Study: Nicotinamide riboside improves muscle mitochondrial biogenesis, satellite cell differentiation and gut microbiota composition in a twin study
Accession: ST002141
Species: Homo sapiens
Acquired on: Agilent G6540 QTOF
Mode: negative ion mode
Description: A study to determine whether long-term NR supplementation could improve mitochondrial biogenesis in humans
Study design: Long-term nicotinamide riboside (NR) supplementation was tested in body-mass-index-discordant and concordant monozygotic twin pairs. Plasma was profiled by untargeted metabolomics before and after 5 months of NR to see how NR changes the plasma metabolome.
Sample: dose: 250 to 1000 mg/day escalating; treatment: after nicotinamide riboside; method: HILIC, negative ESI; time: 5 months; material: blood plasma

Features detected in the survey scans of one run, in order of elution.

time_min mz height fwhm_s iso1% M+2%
3.12 460.993 1.0e3 10 - -
3.13 412.996 1.3e3 4 - -
3.13 418.992 1.3e3 9 - -
3.13 462.999 1.1e3 7 - -
3.13 647.001 1.0e3 10 - -
3.13 765.005 9.8e2 7 - -
3.14 322.993 1.1e3 3 - -
3.14 610.993 1.0e3 5 - -
3.15 230.987 1.0e3 10 - -
3.19 1136.494 1.4e3 5 54 -
3.19 1390.374 1.2e3 4 58 74
3.19 1220.453 1.1e3 4 54 -
3.20 1222.449 1.5e3 4 45 -
3.20 1052.533 1.3e3 5 65 -
3.20 1306.415 1.1e3 4 54 58
3.21 466.803 1.1e3 6 - -
3.22 382.843 1.4e3 6 - -
3.26 276.992 1.5e3 5 - -
3.26 120.928 1.4e3 3 - -
3.26 332.995 9.7e2 6 - -
3.27 394.986 1.4e3 5 - -
3.27 308.995 1.1e3 4 - -
3.27 614.998 1.1e3 9 - -
3.27 318.991 1.1e3 4 - -
3.27 338.990 1.1e3 3 - -
3.27 268.989 1.1e3 4 - -
3.28 1006.078 1.5e3 3 - -
3.28 782.283 1.1e3 5 - -
3.28 704.357 1.0e3 14 - -
3.29 1008.073 1.0e3 14 - -
3.30 480.563 1.1e3 18 - -
3.35 260.762 1.5e3 10 - -
3.36 184.831 9.9e2 16 - -
3.36 630.428 9.7e2 8 - -
3.37 556.491 1.3e3 16 99 -
3.37 364.996 1.2e3 5 - -
3.37 628.994 1.0e3 6 - -
3.37 336.692 9.8e2 17 - -
3.37 588.993 9.7e2 10 - -
3.37 803.004 9.5e2 75 - -
3.38 384.993 1.5e3 9 - -
3.38 1006.077 1.5e3 9 - -
3.38 420.996 1.4e3 7 - -
3.38 496.994 1.2e3 5 - -
3.38 632.422 1.2e3 14 - -
3.38 748.999 1.2e3 20 - -
3.38 482.557 1.1e3 9 - -
3.38 256.767 1.1e3 15 - -
3.38 740.998 1.0e3 13 - -
3.38 702.997 1.0e3 4 - -
3.38 484.557 9.9e2 13 - -
3.38 751.005 9.7e2 16 - -
3.39 160.842 1.6e3 13 - -
3.39 538.993 1.5e3 7 - -
3.39 284.997 1.5e3 22 - -
3.39 516.995 1.5e3 42 - -
3.39 1004.080 1.4e3 9 - -
3.39 476.994 1.4e3 37 - -
3.39 620.997 1.3e3 12 - -
3.39 550.994 1.3e3 5 - -
3.39 464.996 1.3e3 6 - -
3.39 704.997 1.2e3 4 - -
3.39 716.998 1.2e3 23 - -
3.39 487.005 1.2e3 6 - -
3.39 721.006 1.2e3 7 - -
3.39 623.001 1.1e3 10 - -
3.39 482.561 1.1e3 10 - -
3.39 128.960 1.1e3 5 - -
3.39 867.007 1.1e3 7 - -
3.39 666.994 1.1e3 9 - -
3.39 829.005 1.1e3 37 - -
3.39 262.994 1.0e3 13 - -
3.39 773.003 9.8e2 9 - -
3.40 562.999 1.5e3 61 - -
3.40 416.997 1.5e3 21 - -
3.40 482.996 1.5e3 20 - -
3.40 306.997 1.5e3 10 - -
3.40 484.995 1.4e3 23 - -
3.40 474.994 1.4e3 28 - -
3.40 336.995 1.4e3 7 - -
3.40 585.004 1.4e3 4 - -
3.40 436.994 1.4e3 7 - -
3.40 514.997 1.4e3 48 - -
3.40 468.994 1.3e3 5 - -
3.40 536.999 1.3e3 13 - -
3.40 342.991 1.3e3 6 - -
3.40 683.001 1.3e3 45 - -
3.40 462.997 1.3e3 42 - -
3.40 700.998 1.2e3 20 - -
3.40 542.995 1.2e3 15 - -
3.40 730.999 1.1e3 30 - -
3.40 455.003 1.1e3 3 - -
3.40 653.000 1.1e3 14 - -
3.40 192.029 1.1e3 9 - -
3.40 799.000 1.1e3 23 - -
3.40 583.000 1.1e3 5 - -
3.40 280.989 1.1e3 3 - -
3.40 771.003 1.1e3 21 - -
3.40 706.354 1.0e3 17 - -
3.40 957.976 1.0e3 18 - -
3.40 406.629 9.9e2 9 - -
3.40 747.001 9.8e2 19 - -
3.40 330.701 9.6e2 4 - -
3.41 448.998 1.5e3 9 - -
3.41 430.997 1.4e3 12 - -
3.41 510.995 1.4e3 18 - -
3.41 564.998 1.4e3 14 - -
3.41 587.002 1.4e3 23 - -
3.41 592.997 1.4e3 13 - -
3.41 578.998 1.3e3 21 - -
3.41 709.000 1.3e3 37 - -
3.41 252.990 1.3e3 5 - -
3.41 259.000 1.3e3 7 - -
3.41 513.002 1.3e3 15 - -
3.41 438.998 1.2e3 10 - -
3.41 602.997 1.2e3 8 - -
3.41 573.001 1.2e3 9 - -
3.41 270.987 1.2e3 11 - -
3.41 727.000 1.2e3 29 - -
3.41 316.998 1.1e3 7 - -
3.41 749.010 1.1e3 6 - -
3.41 558.490 1.1e3 13 - -
3.41 711.002 1.1e3 18 - -
3.41 314.994 1.1e3 4 - -
3.41 378.996 1.1e3 8 - -
3.41 787.002 1.1e3 45 - -
3.41 761.007 1.1e3 7 - -
3.41 715.002 1.0e3 37 - -
3.41 765.002 9.9e2 15 - -
3.41 290.991 9.8e2 7 - -
3.41 855.006 9.6e2 4 - -
3.42 348.998 1.5e3 15 - -
3.42 366.998 1.5e3 11 - -
3.42 162.839 1.5e3 18 - -
3.42 460.997 1.3e3 35 - -
3.42 552.999 1.3e3 13 - -
3.42 481.000 1.3e3 8 - -
3.42 645.001 1.2e3 17 - -
3.42 839.002 1.2e3 4 - -
3.42 511.001 1.2e3 6 - -
3.42 590.999 1.2e3 10 - -
3.42 453.000 1.2e3 7 - -
3.42 671.001 1.2e3 55 - -
3.42 344.987 1.2e3 12 - -
3.42 707.004 1.1e3 7 - -
3.42 554.494 1.1e3 13 - -
3.42 493.000 1.1e3 6 - -
3.42 689.004 1.1e3 7 - -
3.42 643.002 1.1e3 8 - -
3.42 735.006 1.1e3 10 - -
3.42 815.014 1.0e3 4 - -
3.42 719.007 1.0e3 10 - -
3.42 753.003 9.8e2 18 - -
3.42 755.005 9.8e2 20 - -
3.43 404.993 1.6e3 12 - -
3.43 398.999 1.4e3 9 - -
3.43 580.998 1.4e3 8 - -
3.43 424.994 1.3e3 12 - -
3.43 388.990 1.3e3 8 - -
3.43 655.000 1.3e3 35 - -
3.43 526.994 1.2e3 6 - -
3.43 478.996 1.2e3 7 - -
3.43 354.994 1.2e3 5 - -
3.43 705.005 1.1e3 6 - -
3.43 777.004 1.1e3 75 - -
3.43 675.004 1.1e3 7 - -
3.43 901.012 1.1e3 4 - -
3.43 739.005 1.1e3 6 - -
3.43 408.626 1.0e3 16 - -
3.43 835.005 1.0e3 35 - -
3.43 290.995 1.0e3 10 - -
3.43 785.004 9.9e2 21 - -
3.43 775.007 9.7e2 34 - -
3.44 504.999 1.5e3 31 - -
3.44 318.985 1.5e3 4 - -
3.44 531.001 1.5e3 12 - -
3.44 546.999 1.5e3 73 - -
3.44 334.993 1.5e3 12 - -
3.44 601.001 1.4e3 19 - -
3.44 396.995 1.4e3 20 - -
3.44 470.997 1.4e3 13 - -
3.44 458.993 1.4e3 13 - -
3.44 452.993 1.4e3 9 - -
3.44 582.993 1.4e3 11 - -
3.44 394.991 1.4e3 23 - -
3.44 651.000 1.3e3 50 - -
3.44 610.999 1.3e3 26 - -
3.44 312.993 1.3e3 8 - -
3.44 638.997 1.3e3 17 - -
3.44 320.994 1.3e3 35 - -
3.44 561.003 1.3e3 4 - -
3.44 330.699 1.2e3 13 - -
3.44 630.999 1.2e3 36 - -
3.44 626.998 1.2e3 22 - -
3.44 428.992 1.1e3 9 - -
3.44 769.004 1.1e3 23 - -
3.44 685.001 1.0e3 26 - -
3.44 278.989 1.0e3 12 - -
3.44 254.989 9.7e2 8 - -
3.45 432.995 1.5e3 12 - -
3.45 434.996 1.5e3 22 - -
3.45 604.999 1.4e3 18 - -
3.45 298.995 1.3e3 12 - -
3.45 664.999 1.3e3 20 - -
3.45 252.992 1.3e3 13 - -
3.45 556.991 1.3e3 6 - -
3.45 322.993 1.2e3 13 - -
3.45 380.993 1.2e3 33 - -
3.45 702.994 1.2e3 8 - -
3.45 834.994 1.2e3 6 - -
3.45 606.999 1.1e3 8 - -
3.45 895.006 1.0e3 9 - -
3.45 757.004 1.0e3 12 - -
3.46 402.994 1.4e3 34 - -
3.46 465.001 1.4e3 5 - -
3.46 608.998 1.2e3 16 - -
3.46 781.003 1.1e3 23 - -
3.46 328.990 9.9e2 5 - -
3.47 352.992 1.4e3 14 - -
3.47 446.993 1.4e3 18 - -
3.47 362.997 1.4e3 6 - -
3.47 242.989 1.2e3 13 - -
3.47 723.005 1.2e3 13 - -
3.47 764.995 1.0e3 8 - -
3.47 478.998 1.0e3 3 - -
3.47 230.988 1.0e3 17 - -
3.48 346.995 1.6e3 35 - -
3.48 691.004 1.4e3 15 - -
3.48 292.989 1.3e3 10 - -
3.48 656.994 1.3e3 5 - -
3.48 610.996 1.0e3 5 - -
3.48 272.994 9.9e2 4 - -
3.49 520.996 1.5e3 34 - -
3.49 540.993 1.4e3 31 - -
3.49 779.002 1.2e3 33 - -
3.49 624.999 1.1e3 55 - -
3.49 670.993 9.5e2 5 - -
3.50 384.990 1.4e3 3 - -
3.50 580.997 1.4e3 16 - -
3.50 412.991 1.4e3 13 - -
3.50 338.991 1.4e3 5 - -
3.50 633.000 1.2e3 17 - -
3.50 628.998 1.1e3 15 - -
3.50 658.999 1.1e3 17 - -
3.50 602.989 1.1e3 7 - -
3.50 693.000 9.8e2 26 - -
3.51 286.993 1.3e3 4 - -
3.51 442.992 1.3e3 15 - -
3.52 426.985 1.5e3 6 - -
3.52 414.996 1.4e3 7 - -
3.52 250.992 1.3e3 7 - -
3.52 694.999 1.2e3 25 - -
3.52 697.003 1.2e3 24 - -
3.52 767.004 1.0e3 29 - -
3.53 306.996 1.4e3 18 - -
3.53 569.004 1.1e3 4 - -
3.53 550.993 1.1e3 9 - -
3.54 538.997 1.4e3 29 - -
3.54 420.992 1.1e3 2 - -
3.56 458.992 1.5e3 64 - -
3.56 340.998 1.4e3 22 - -
3.56 619.001 1.2e3 23 - -
3.56 524.995 1.2e3 15 - -
3.56 560.994 1.1e3 20 - -
3.56 460.992 1.1e3 7 - -
3.56 743.001 1.1e3 24 - -
3.57 568.995 1.1e3 2 - -
3.57 312.994 1.1e3 4 - -
3.58 456.995 1.5e3 75 - -
3.58 370.997 1.4e3 27 - -
3.58 124.992 1.3e3 4 - -
3.58 667.000 1.3e3 14 - -
3.58 424.996 1.3e3 3 - -
3.58 342.989 1.2e3 26 - -
3.58 250.995 1.2e3 8 - -
3.58 861.013 9.6e2 6 - -
3.59 344.990 1.2e3 5 - -
3.59 410.993 1.1e3 3 - -
3.59 792.997 9.5e2 6 - -
3.60 594.999 1.4e3 43 - -
3.60 526.997 1.3e3 17 - -
3.60 590.997 1.2e3 24 - -
3.60 512.996 1.1e3 20 - -
3.60 789.004 1.0e3 21 - -
3.60 783.000 1.0e3 11 - -
3.61 454.996 1.4e3 41 - -
3.63 518.996 1.3e3 42 - -
3.63 298.996 1.1e3 17 - -
3.63 763.001 1.1e3 65 - -
3.64 354.990 1.6e3 17 - -
3.64 119.036 1.4e3 24 - -
3.64 550.999 1.3e3 8 - -
3.64 689.000 1.2e3 28 - -
3.64 660.991 9.6e2 3 - -
3.65 442.995 1.5e3 4 - -
3.65 606.998 1.4e3 13 - -
3.65 216.993 1.0e3 23 - -
3.65 593.003 1.0e3 9 - -
3.66 382.997 1.5e3 31 - -
3.66 449.001 1.5e3 13 - -
3.66 498.997 1.5e3 62 - -
3.66 564.999 1.4e3 13 - -
3.66 334.991 1.4e3 8 - -
3.66 604.992 1.3e3 2 - -
3.66 629.005 1.2e3 6 - -
3.66 360.993 1.2e3 12 - -
3.66 690.994 1.1e3 9 - -
3.66 405.002 1.1e3 4 - -
3.66 773.002 1.0e3 13 - -
3.66 719.006 1.0e3 7 - -
3.67 352.992 1.2e3 5 - -
3.67 422.995 1.2e3 6 - -
3.67 414.996 1.2e3 13 - -
3.67 843.002 1.1e3 34 - -
3.67 791.008 1.1e3 17 - -
3.67 290.998 1.1e3 9 - -
3.67 328.993 1.0e3 8 - -
3.67 411.000 1.0e3 2 - -
3.67 901.006 9.5e2 32 - -
3.68 322.993 1.2e3 20 - -
3.68 456.998 1.1e3 7 - -
3.68 348.994 1.1e3 18 - -
3.68 757.001 1.0e3 16 - -
3.68 242.989 9.9e2 40 - -
3.68 659.006 9.6e2 6 - -
3.69 296.996 1.5e3 42 - -
3.69 520.991 1.2e3 8 - -
3.69 262.994 1.2e3 12 - -
3.69 608.995 1.2e3 13 - -
3.69 250.991 1.2e3 4 - -
3.69 330.993 1.1e3 29 - -
3.69 364.994 1.1e3 15 - -
3.69 584.997 1.1e3 15 - -
3.69 252.991 9.8e2 18 - -
3.70 366.993 1.4e3 15 - -
3.70 568.995 1.3e3 4 - -
3.70 396.995 1.2e3 13 - -
3.70 784.998 1.0e3 14 - -
3.71 446.996 1.3e3 21 - -
3.71 699.004 1.2e3 7 - -
3.71 665.002 1.2e3 18 - -
3.71 799.009 1.0e3 12 - -
3.71 661.002 9.9e2 4 - -
3.71 875.006 9.6e2 55 - -
3.72 336.992 1.5e3 16 - -
3.72 334.992 1.5e3 14 - -
3.72 582.994 1.3e3 14 - -
3.72 290.993 1.0e3 5 - -
3.73 534.997 1.2e3 24 - -
3.73 352.997 1.0e3 4 - -
3.74 435.000 1.5e3 5 - -
3.74 316.994 1.4e3 19 - -
3.74 615.001 1.2e3 32 - -
3.74 357.055 1.0e3 6 - -
3.75 488.994 1.4e3 46 - -
3.75 438.997 1.4e3 23 - -
3.75 600.995 1.3e3 30 - -
3.75 480.999 1.2e3 7 - -
3.75 592.994 9.9e2 9 - -
3.76 394.987 1.6e3 40 - -
3.76 460.992 1.5e3 7 - -
3.76 470.995 1.4e3 15 - -
3.76 599.001 1.4e3 29 - -
3.76 628.994 1.3e3 12 - -
3.76 558.998 1.2e3 32 - -
3.76 250.992 1.2e3 9 - -
3.76 280.988 1.2e3 13 - -
3.76 639.003 9.6e2 7 - -
3.77 304.992 1.2e3 14 - -
3.77 587.002 1.1e3 7 - -
3.77 747.004 1.1e3 13 - -
3.77 739.005 1.0e3 21 - -
3.77 755.003 9.7e2 18 - -
3.78 424.993 1.3e3 23 - -
3.78 404.991 1.3e3 6 - -
3.78 616.994 1.0e3 5 - -
3.78 749.004 9.7e2 11 - -
3.79 536.999 1.5e3 33 - -
3.79 500.996 1.4e3 32 - -
3.79 392.986 1.3e3 12 - -
3.79 502.997 1.3e3 47 - -
3.79 352.994 1.1e3 9 - -
3.79 719.003 1.1e3 35 - -
3.80 384.993 1.4e3 18 - -
3.80 687.001 1.3e3 69 - -
3.80 569.001 1.2e3 11 - -
3.80 681.000 1.2e3 70 - -
3.80 606.993 1.1e3 6 - -
3.80 578.993 1.1e3 10 - -
3.81 550.994 1.3e3 6 - -
3.81 611.001 1.2e3 13 - -
3.81 655.005 1.1e3 6 - -
3.81 364.988 9.6e2 4 - -
3.82 554.999 1.3e3 55 - -
3.82 535.000 1.2e3 13 - -
3.82 446.987 1.1e3 4 - -
3.82 691.001 1.1e3 33 - -
3.82 721.006 1.1e3 7 - -
3.82 645.002 1.1e3 7 - -
3.82 701.006 1.0e3 12 - -
